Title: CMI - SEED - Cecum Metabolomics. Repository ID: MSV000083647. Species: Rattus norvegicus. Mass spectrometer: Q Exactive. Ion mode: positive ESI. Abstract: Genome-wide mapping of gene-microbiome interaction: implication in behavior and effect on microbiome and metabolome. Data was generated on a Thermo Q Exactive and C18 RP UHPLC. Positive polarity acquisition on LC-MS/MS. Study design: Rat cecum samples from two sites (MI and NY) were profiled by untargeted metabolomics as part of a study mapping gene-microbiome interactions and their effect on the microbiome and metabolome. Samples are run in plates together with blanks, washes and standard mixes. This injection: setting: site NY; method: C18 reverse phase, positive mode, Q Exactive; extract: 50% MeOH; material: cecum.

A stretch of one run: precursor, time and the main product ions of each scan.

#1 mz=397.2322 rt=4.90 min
strong (>30%): 397.2316
medium (5-30%): 57.8295 62.9821
weak (<5%): 51.8496

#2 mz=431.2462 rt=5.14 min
strong (>30%): 431.2458
medium (5-30%): 413.2355
weak (<5%): 83.9512 100.9247 250.1640

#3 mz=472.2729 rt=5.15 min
strong (>30%): 80.9479 431.2456 449.2578
medium (5-30%): 413.2359 432.2481 450.2598
weak (<5%): 151.0568 418.0005

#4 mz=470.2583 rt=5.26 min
strong (>30%): 429.2309 447.2417
medium (5-30%): 448.2439
weak (<5%): 74.8729 80.9479 153.0260 267.2878 406.2327 437.4650

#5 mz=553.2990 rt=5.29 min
strong (>30%): 202.0836
medium (5-30%): 148.0733 327.1671
weak (<5%): 180.1023 200.2096 203.0871

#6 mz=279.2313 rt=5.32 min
strong (>30%): 67.0545 81.0699 95.0855 109.1011 206.1140 279.2335
medium (5-30%): 55.0547 69.0702 79.0543 83.0856 93.0700 97.0643 97.1008 105.0692 107.0853 111.0804 121.1013 123.1168 133.1007 135.1166 145.1010 147.1163 149.1325 161.1327 179.1421 243.2095 261.2205 271.9197

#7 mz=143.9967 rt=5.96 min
strong (>30%): 79.0180 84.9598 121.9661 122.0190
medium (5-30%): 56.9652 60.9581 62.9294 88.0232 103.9554 120.0237 120.9648
weak (<5%): 59.0612 70.0129 84.8885 97.0076 102.9703 120.9800

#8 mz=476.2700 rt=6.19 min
strong (>30%): 313.2731 433.2321
medium (5-30%): 120.9661 176.9925 195.0033 415.2205 434.2369 476.2749
weak (<5%): 57.0707 115.8909 142.9354 145.9860 251.0282

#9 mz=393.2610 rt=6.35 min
strong (>30%): 393.2621
medium (5-30%): 95.0857 167.8784 199.1197 236.8507 354.1483 373.1170

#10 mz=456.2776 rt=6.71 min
strong (>30%): 80.9478 433.2631 451.2712
medium (5-30%): 89.0988 155.0110 165.0516 215.1474 397.2321 415.2513 434.2665 450.4222

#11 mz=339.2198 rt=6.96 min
strong (>30%): 321.2098 339.2221
medium (5-30%): 56.9654

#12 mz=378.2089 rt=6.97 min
strong (>30%): 335.1656 337.1820 355.1924
medium (5-30%): 338.1857
weak (<5%): 61.9552 72.9374 95.9433 333.1526 354.1862 356.1960 378.2122

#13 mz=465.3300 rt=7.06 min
strong (>30%): 465.3346
medium (5-30%): 56.9783 69.0590 126.0218 294.3153 315.7034 429.8604

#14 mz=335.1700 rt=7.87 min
strong (>30%): 333.1515 335.1661
medium (5-30%): 72.9374 331.1343
weak (<5%): 54.9307 55.9349 140.8346 241.0522 283.1140

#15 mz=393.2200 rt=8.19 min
strong (>30%): 329.1771 347.1886
medium (5-30%): 307.1345 309.1503 311.1660 327.1614
weak (<5%): 72.9374 264.8922 330.1790 348.1930

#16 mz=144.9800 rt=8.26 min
strong (>30%): 121.9661
medium (5-30%): 62.9294 103.9555
weak (<5%): 120.9647 144.9826

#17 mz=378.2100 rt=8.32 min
strong (>30%): 335.1665 337.1820 355.1927
medium (5-30%): 72.9374 333.1500 338.1849 353.1781 356.1964
weak (<5%): 70.9582 83.0801 90.9478 110.9947 157.0162 305.1192 331.1327 336.1703 378.2071

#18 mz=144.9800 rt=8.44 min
strong (>30%): 121.9661
medium (5-30%): 62.9294 103.9555
weak (<5%): 120.9647 122.9695 144.9819

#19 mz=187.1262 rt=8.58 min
strong (>30%): 88.0216 122.9646 187.1226
medium (5-30%): 145.9802
weak (<5%): 100.9154

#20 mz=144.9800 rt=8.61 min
strong (>30%): 121.9661
medium (5-30%): 62.9294 103.9555
weak (<5%): 120.9646 144.9820

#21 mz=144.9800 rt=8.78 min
strong (>30%): 121.9661
medium (5-30%): 62.9294 103.9554
weak (<5%): 120.9649 144.9820

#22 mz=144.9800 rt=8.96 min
strong (>30%): 121.9661
medium (5-30%): 62.9294 103.9556
weak (<5%): 120.9648 122.9635 144.9819

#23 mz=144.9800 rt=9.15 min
strong (>30%): 121.9661
medium (5-30%): 62.9294 103.9555
weak (<5%): 120.9648 144.9820

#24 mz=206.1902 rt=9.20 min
strong (>30%): 115.9641 206.1903
medium (5-30%): 113.9636 114.9655 131.9742 133.9745 165.9911 184.0019
weak (<5%): 59.9994 88.0214 95.0852 116.0527 116.9719 132.9765 134.0958 156.9906 164.0938 165.1142

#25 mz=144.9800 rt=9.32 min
strong (>30%): 121.9661
medium (5-30%): 62.9294 103.9556
weak (<5%): 120.9649 144.9822

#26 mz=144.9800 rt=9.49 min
strong (>30%): 121.9661
medium (5-30%): 62.9295 103.9555
weak (<5%): 120.9650 144.9826

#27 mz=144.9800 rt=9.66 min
strong (>30%): 121.9660
medium (5-30%): 62.9294 103.9554 120.9647
weak (<5%): 144.9821

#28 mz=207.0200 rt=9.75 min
strong (>30%): 115.9640
medium (5-30%): 133.9746 165.9909 184.0015
weak (<5%): 70.9173 116.9717 119.8742 125.9464 156.9911

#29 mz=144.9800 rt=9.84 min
strong (>30%): 121.9661
medium (5-30%): 62.9294 103.9556
weak (<5%): 120.9642 144.9817

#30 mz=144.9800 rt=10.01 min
strong (>30%): 121.9661
medium (5-30%): 62.9294 103.9554
weak (<5%): 131.9623 144.9816
